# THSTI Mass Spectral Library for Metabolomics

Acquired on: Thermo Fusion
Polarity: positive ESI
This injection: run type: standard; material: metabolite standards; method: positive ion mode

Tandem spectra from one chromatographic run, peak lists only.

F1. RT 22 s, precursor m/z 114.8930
<mzs>63.0778 69.0698 72.0806 74.0962 79.0540 96.0806</mzs>
<intensities>29 46 100 47 97 82</intensities>

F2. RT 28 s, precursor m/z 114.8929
<mzs>69.0698 72.0806 74.0962 79.0540 96.0806</mzs>
<intensities>39 79 33 100 56</intensities>

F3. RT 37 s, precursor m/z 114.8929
<mzs>69.0698 72.0806 79.0541 96.0807 97.0646 105.1025</mzs>
<intensities>87 85 100 67 67 43</intensities>

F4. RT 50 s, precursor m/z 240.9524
<mzs>50.9988 65.0446 65.9190 86.1177 88.8861 98.9752 116.9180 116.9857 134.9964 140.0017 158.0121 177.0067 240.9518</mzs>
<intensities>6 6 5 6 5 100 6 52 12 8 10 9 11</intensities>

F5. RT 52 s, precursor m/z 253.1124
<mzs>99.0437 100.0471 117.0543 118.0578 119.0349 120.0382 136.0615 137.0584 137.0646 253.1113</mzs>
<intensities>1 1 3 3 1 2 100 34 94 1</intensities>

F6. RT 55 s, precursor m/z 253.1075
<mzs>99.0440 100.0473 117.0544 118.0578 119.0350 120.0382 136.0616 137.0589 137.0645</mzs>
<intensities>2 1 3 2 2 1 100 31 95</intensities>

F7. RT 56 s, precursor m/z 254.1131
<mzs>117.0540 118.0574 119.0349 119.0585 136.0615 137.0585 137.0647 138.0618 138.0681</mzs>
<intensities>1 1 2 2 100 14 45 13 15</intensities>

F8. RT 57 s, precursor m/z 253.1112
<mzs>99.0439 117.0545 118.0577 119.0351 120.0383 136.0616 137.0589 137.0645 253.1120</mzs>
<intensities>2 3 3 2 1 100 30 93 1</intensities>

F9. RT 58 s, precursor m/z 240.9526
<mzs>59.9936 67.9760 69.9049 77.9222 82.8803 98.9752 99.9459 116.9857 134.9959 140.0015 158.0120 174.8735 177.0065 192.0802</mzs>
<intensities>6 7 7 6 6 100 6 51 17 13 11 8 9 6</intensities>

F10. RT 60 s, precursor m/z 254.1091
<mzs>54.9602 64.9777 75.9839 98.1319 112.8958 119.0346 119.0586 136.0614 137.0584 137.0647 138.0559 138.0617 138.0680 151.1046 188.8085 194.1141</mzs>
<intensities>2 1 2 1 2 2 2 100 14 40 3 13 16 1 1 1</intensities>

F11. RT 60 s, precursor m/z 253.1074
<mzs>99.0440 117.0545 118.0578 119.0350 120.0385 136.0616 137.0586 137.0646</mzs>
<intensities>2 4 3 2 2 100 34 97</intensities>

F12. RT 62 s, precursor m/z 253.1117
<mzs>99.0439 100.0471 117.0544 118.0578 119.0349 120.0383 136.0615 137.0585 137.0647 253.1112</mzs>
<intensities>2 2 3 2 2 1 100 34 95 2</intensities>

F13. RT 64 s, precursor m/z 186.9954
<mzs>104.9921 122.9067 122.9706 130.1585 139.9404 145.9532 148.0341</mzs>
<intensities>100 7 6 9 6 6 7</intensities>

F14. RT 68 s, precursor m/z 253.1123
<mzs>67.9068 67.9960 90.0393 118.0575 136.0615 137.0584 137.0648 140.0505</mzs>
<intensities>5 5 5 5 100 33 88 5</intensities>

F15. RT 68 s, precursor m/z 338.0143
<mzs>54.0048 60.9728 134.0185 264.0810 280.0549 299.0612 315.2572</mzs>
<intensities>5 6 8 23 100 18 5</intensities>

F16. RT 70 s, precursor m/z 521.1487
<mzs>57.9047 102.0158 112.8958 117.8670 149.9921 165.1304 217.0512 246.0710 262.0445 264.0810 280.0549 301.8029 400.2622 521.1470</mzs>
<intensities>2 1 2 2 3 1 2 2 4 11 100 1 2 59</intensities>

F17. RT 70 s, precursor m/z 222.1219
<mzs>90.0549 92.0590 98.9753 116.9857 134.9962 140.0016 153.0066 158.0121 181.0281 204.1115</mzs>
<intensities>2 1 100 51 18 14 2 12 2 1</intensities>

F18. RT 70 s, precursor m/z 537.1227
<mzs>58.0219 63.0177 165.9661 214.1843 280.0547 296.0287 358.9621 399.7543 412.1753 537.1204</mzs>
<intensities>2 2 3 2 51 100 2 2 2 47</intensities>

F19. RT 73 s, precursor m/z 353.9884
<mzs>75.0698 112.8955 193.9909 280.0546 296.0283 312.0870</mzs>
<intensities>5 100 6 53 30 6</intensities>

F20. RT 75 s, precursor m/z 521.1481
<mzs>57.9046 57.9060 79.9674 86.9937 129.0561 134.0182 149.9923 262.0442 264.0809 280.0548 391.0829 521.1469</mzs>
<intensities>3 1 1 1 2 3 4 3 12 100 2 67</intensities>

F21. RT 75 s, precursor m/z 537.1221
<mzs>76.9065 108.8526 121.9153 165.9664 170.0824 218.9928 278.0179 280.0547 296.0286 330.3216 351.6571 435.8259 450.8265 480.3702 537.1208</mzs>
<intensities>2 2 2 2 2 2 3 60 100 2 2 2 2 2 36</intensities>

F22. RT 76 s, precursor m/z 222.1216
<mzs>90.0549 92.0590 98.9752 116.9857 134.9962 140.0016 153.0066 158.0121 176.0224 181.0278</mzs>
<intensities>3 1 100 51 16 14 2 12 1 2</intensities>

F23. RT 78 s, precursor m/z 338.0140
<mzs>58.9158 59.9938 65.9464 94.0279 94.9964 96.9214 192.7939 209.0566 211.0407 237.8599 264.0805 280.0547 299.0606</mzs>
<intensities>6 6 5 5 6 9 5 5 6 6 25 100 21</intensities>

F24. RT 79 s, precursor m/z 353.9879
<mzs>59.9762 99.0345 112.8956 117.9013 120.1294 155.0835 258.0005 280.0547 296.0287</mzs>
<intensities>5 4 100 5 4 5 5 47 27</intensities>

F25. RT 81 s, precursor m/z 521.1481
<mzs>99.9057 149.9923 190.7780 202.1667 264.0807 280.0546 298.7822 488.8175 521.1469</mzs>
<intensities>3 3 3 3 15 100 3 3 55</intensities>

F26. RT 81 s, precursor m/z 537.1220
<mzs>58.0474 94.1072 211.7758 280.0549 296.0287 304.0920 313.1826 537.1206</mzs>
<intensities>3 3 3 53 100 4 4 40</intensities>

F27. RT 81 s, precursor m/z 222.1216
<mzs>98.9752 116.9857 134.9962 140.0016 153.0064 158.0120 176.0222 181.0280</mzs>
<intensities>100 49 16 13 1 10 1 2</intensities>

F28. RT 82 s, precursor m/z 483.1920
<mzs>51.9783 51.9797 70.0221 128.8576 134.0187 147.0632 182.2085 216.0600 246.0700 264.0809 265.0283 326.2766 344.6900</mzs>
<intensities>2 2 2 2 14 2 2 6 11 100 2 2 2</intensities>

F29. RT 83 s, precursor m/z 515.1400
<mzs>112.8954 114.8925 148.8103 148.8194 148.8273 187.8581 215.8524 280.0544 296.0285</mzs>
<intensities>9 10 9 8 7 5 5 10 100</intensities>

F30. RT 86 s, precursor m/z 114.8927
<mzs>72.0808 79.0540 96.0806 97.0646</mzs>
<intensities>100 52 27 15</intensities>

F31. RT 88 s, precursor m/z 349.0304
<mzs>108.0418 152.0314 153.0342 154.0358 177.9762 184.0033 185.0068 185.9992 186.0081 186.0190 188.0147 188.0232 217.9715 217.9907 218.9939 219.9864 261.0125 261.9964 306.0262 307.0178 331.0181 349.0284</mzs>
<intensities>3 22 1 2 1 8 1 7 1 7 7 1 1 5 1 49 5 3 1 12 1 100</intensities>

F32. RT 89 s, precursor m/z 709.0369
<mzs>189.9872 223.9748 255.9467 363.0070 384.9888</mzs>
<intensities>19 3 14 4 100</intensities>

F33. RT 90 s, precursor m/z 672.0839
<mzs>152.0315 153.0348 184.0032 185.0069 186.0189 187.0227 217.9910 218.9944 259.0172 260.0015 260.0208 305.0227 306.0247 347.0331 348.0359 349.0281</mzs>
<intensities>9 2 6 1 6 2 23 6 3 1 2 6 4 100 86 3</intensities>

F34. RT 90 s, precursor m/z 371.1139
<mzs>74.0057 116.0162 120.9953 122.0268 123.0302 146.0266 153.9987 162.0215 163.0253 164.0371 165.0412 174.0132 237.0357 238.0389 279.0458 280.0492 283.0408 284.0440 307.0418 308.0443 325.0525 326.0543</mzs>
<intensities>4 11 9 18 4 8 5 100 49 22 10 6 8 10 10 26 7 14 4 11 5 23</intensities>

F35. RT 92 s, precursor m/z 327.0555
<mzs>76.0015 116.0162 118.0121 120.0110 120.9953 122.0069 122.0268 122.9909 124.0223 146.0266 148.0224 155.9943 162.0215 163.0250 164.0174 164.0256 164.0371 166.0333 179.9946 239.0307 281.0412 285.0360</mzs>
<intensities>5 20 17 7 15 7 19 14 12 6 5 8 100 6 84 13 22 16 8 10 15 13</intensities>

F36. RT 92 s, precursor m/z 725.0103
<mzs>55.9831 62.9366 82.9434 91.9934 174.8293 205.9611 239.9488 246.1482 271.9213 304.3036 337.1477 364.9730 377.1545 400.9629 400.9913 408.1563 457.0619 611.4216 615.6530 708.0878 709.5060</mzs>
<intensities>5 4 5 5 5 32 9 5 31 4 6 4 5 100 6 5 6 5 5 6 6</intensities>

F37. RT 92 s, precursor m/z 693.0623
<mzs>54.9970 55.0357 77.9636 86.8979 108.0419 123.0491 124.1130 174.0133 208.0006 239.9727 293.1041 312.1903 347.0340 369.0151 400.9626 501.9483 521.2693</mzs>
<intensities>3 3 3 3 3 3 3 55 9 21 3 3 6 100 4 3 4</intensities>

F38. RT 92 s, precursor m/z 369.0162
<mzs>51.8951 98.9821 104.0082 108.0420 110.9307 125.9756 174.0132 204.1294 208.0011 223.1440 238.9650 239.9729 281.0000 369.0146</mzs>
<intensities>2 3 3 6 8 3 100 3 13 3 5 38 6 36</intensities>

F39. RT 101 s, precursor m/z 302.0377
<mzs>70.0449 70.9734 80.9476 101.0106 112.8955 181.8461 205.0723 242.0040 242.9591 244.0783 298.3427</mzs>
<intensities>5 8 18 6 11 6 5 6 6 100 5</intensities>

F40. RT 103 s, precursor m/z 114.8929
<mzs>69.0697 70.0651 72.0807 74.0963 79.0539 92.0766 96.0805 97.0648</mzs>
<intensities>32 36 100 53 91 28 70 40</intensities>

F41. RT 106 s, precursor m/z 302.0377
<mzs>54.9759 80.9478 112.8953 166.9241 244.0783 254.2486 273.1463</mzs>
<intensities>4 23 7 4 100 4 5</intensities>

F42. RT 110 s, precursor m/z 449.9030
<mzs>96.9216 112.8956 129.8517 148.8137 148.8235 148.8316 228.8121 229.1092 258.8732 260.0525 309.7504 348.0573 442.8483</mzs>
<intensities>13 100 5 8 6 5 7 4 5 17 4 4 5</intensities>

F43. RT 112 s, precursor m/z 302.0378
<mzs>59.0075 76.0599 80.9479 112.8954 153.0643 244.0783</mzs>
<intensities>4 3 19 4 4 100</intensities>

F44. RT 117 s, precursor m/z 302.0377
<mzs>63.8943 80.9477 112.8957 152.9648 226.0669 244.0784</mzs>
<intensities>4 20 5 4 5 100</intensities>

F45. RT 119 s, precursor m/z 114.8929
<mzs>53.9667 69.0696 72.0806 79.0541 85.0277 96.0806 97.0648 100.0587</mzs>
<intensities>31 65 93 92 30 100 49 32</intensities>

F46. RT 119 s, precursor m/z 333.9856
<mzs>83.8815 88.8776 112.8956 114.8927 146.8410 148.8112 148.8194 148.8287 169.8660 200.1876 202.2477 210.7540 215.7708 249.2196 261.2952</mzs>
<intensities>5 4 100 5 4 11 10 7 4 5 5 5 4 4 4</intensities>

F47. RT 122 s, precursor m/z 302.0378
<mzs>51.0195 57.9367 80.9476 112.8955 200.0493 202.8663 244.0784</mzs>
<intensities>4 4 17 8 4 4 100</intensities>

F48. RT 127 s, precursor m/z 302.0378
<mzs>80.9475 112.8956 170.9073 226.0681 231.9845 236.1598 244.0784 269.7223 276.0342 289.1740</mzs>
<intensities>24 9 6 6 6 5 100 6 6 5</intensities>

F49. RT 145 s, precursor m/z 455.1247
<mzs>56.0845 71.9084 77.0195 104.9921 112.8953 115.9395 119.1290 138.8848 138.9309 157.1994 174.0132 189.2305 216.0235 234.0342 265.9822 407.6604</mzs>
<intensities>4 4 4 22 7 4 4 4 4 4 12 4 12 100 22 4</intensities>

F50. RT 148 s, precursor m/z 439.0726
<mzs>73.9297 112.8955 148.8094 148.8174 148.8251 148.8486 250.0082 299.8626 323.7662 333.3788 349.8475 353.1074 382.3651</mzs>
<intensities>4 10 9 7 4 5 100 6 4 4 4 5 4</intensities>

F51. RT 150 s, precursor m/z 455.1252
<mzs>58.9186 66.0152 104.9921 112.8956 136.9399 138.1324 138.9176 174.0131 195.0974 216.0238 234.0341 261.2247 265.7992 265.9819 282.9599 409.0434 417.4334</mzs>
<intensities>3 4 24 7 5 4 3 15 4 11 100 3 3 27 4 4 4</intensities>

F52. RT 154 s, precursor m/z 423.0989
<mzs>69.8787 75.9354 104.9922 174.0135 216.0244 234.0342 240.0116 313.8781 320.3188</mzs>
<intensities>4 3 29 10 14 100 5 5 4</intensities>

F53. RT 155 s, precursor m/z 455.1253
<mzs>87.0949 104.9922 112.8955 118.0887 133.9875 136.9397 174.0133 216.0237 234.0342 249.9396 259.8728 265.9820 305.2357 338.9063 369.0627 388.3137 402.3362 420.1634</mzs>
<intensities>3 25 5 3 3 5 12 11 100 4 3 37 3 3 4 3 3 3</intensities>

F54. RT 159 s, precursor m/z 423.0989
<mzs>104.9922 112.8953 151.1582 174.0135 216.0233 234.0342 367.0108 405.8054</mzs>
<intensities>27 3 3 15 6 100 3 3</intensities>

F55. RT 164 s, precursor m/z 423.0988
<mzs>60.9574 92.9020 104.9922 113.8444 114.8927 140.9722 174.0135 216.0236 233.8572 234.0341 268.0511 310.3186 390.2516</mzs>
<intensities>3 3 35 3 3 3 13 15 3 100 3 2 3</intensities>

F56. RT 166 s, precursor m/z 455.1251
<mzs>85.8903 94.1142 104.9923 112.8953 114.9672 136.9397 174.0131 203.2436 216.0237 234.0342 265.9822 298.2538</mzs>
<intensities>4 4 26 5 4 15 7 4 8 100 62 5</intensities>

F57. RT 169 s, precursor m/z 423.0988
<mzs>69.1019 104.9923 127.0333 144.8745 146.0184 174.0130 216.0239 234.0342 376.7010</mzs>
<intensities>3 26 3 3 3 9 13 100 3</intensities>

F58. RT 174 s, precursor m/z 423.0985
<mzs>103.9141 104.9923 174.0133 178.2029 195.8826 210.2022 216.0238 234.0343</mzs>
<intensities>4 24 11 4 4 4 11 100</intensities>

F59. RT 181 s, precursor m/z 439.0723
<mzs>58.0176 68.8940 100.1130 114.8928 238.8871 239.1482 250.0081 275.2216 391.1350 395.9961</mzs>
<intensities>6 6 6 8 6 10 100 7 7 6</intensities>

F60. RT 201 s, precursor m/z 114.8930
<mzs>67.0540 69.0698 72.0807 74.0600 74.0962 79.0540 96.0807</mzs>
<intensities>36 46 73 43 32 100 69</intensities>
